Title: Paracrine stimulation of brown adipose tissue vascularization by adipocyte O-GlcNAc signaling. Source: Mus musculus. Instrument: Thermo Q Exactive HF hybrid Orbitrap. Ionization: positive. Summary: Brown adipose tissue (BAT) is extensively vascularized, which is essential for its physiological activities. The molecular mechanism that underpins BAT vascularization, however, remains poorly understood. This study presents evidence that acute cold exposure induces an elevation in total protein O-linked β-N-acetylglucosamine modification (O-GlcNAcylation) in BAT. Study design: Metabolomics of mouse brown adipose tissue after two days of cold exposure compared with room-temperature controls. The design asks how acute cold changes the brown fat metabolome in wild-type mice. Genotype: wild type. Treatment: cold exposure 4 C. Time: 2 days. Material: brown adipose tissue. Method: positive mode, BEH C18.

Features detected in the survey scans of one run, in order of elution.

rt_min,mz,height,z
12.92,132.9584,2.7e7,-
12.93,118.9792,9.9e6,1
12.94,132.9584,2.3e7,-
12.94,149.9976,1.7e7,1
12.94,125.0391,7.1e6,-
12.94,119.9870,6.8e6,1
12.94,87.0806,5.7e6,-
12.95,168.0081,1.3e7,1
12.95,104.9635,9.6e6,1
13.00,149.9612,8.5e6,-
13.01,163.9768,4.6e7,1
13.01,131.9506,6.5e6,-
13.04,181.9874,6.7e6,1
13.05,141.9588,9.6e6,-
13.06,149.9612,9.4e6,1
13.06,172.9772,6.8e6,-
13.09,141.9588,9.1e6,-
13.09,131.9506,6.2e6,1
13.10,149.9612,8.9e6,1
13.17,141.9588,9.5e6,-
13.24,172.9772,1.2e7,-
13.27,149.9612,7.0e6,-
13.28,141.9588,8.7e6,-
13.30,172.9772,1.3e7,-
13.48,149.9612,5.8e6,-
13.52,141.9588,7.3e6,-
13.54,141.9588,8.1e6,-
13.64,141.9588,8.1e6,-
13.66,172.9772,1.6e7,-
13.69,172.9772,1.6e7,-
13.76,141.9588,7.6e6,-
13.81,141.9588,7.6e6,-
13.92,141.9588,7.2e6,-
13.97,172.9772,1.6e7,-
14.07,141.9588,7.2e6,-
14.12,141.9588,7.3e6,-
14.39,141.9588,6.8e6,-
14.48,141.9588,6.3e6,-
14.52,141.9588,6.3e6,-
14.55,172.9772,1.5e7,-
14.55,141.9588,6.6e6,-
14.60,141.9588,6.1e6,-
14.65,172.9772,1.4e7,-
14.65,141.9588,6.3e6,-
14.79,172.9772,1.4e7,-
14.79,141.9588,6.4e6,-
14.90,172.9772,1.5e7,-
14.92,141.9588,6.0e6,-
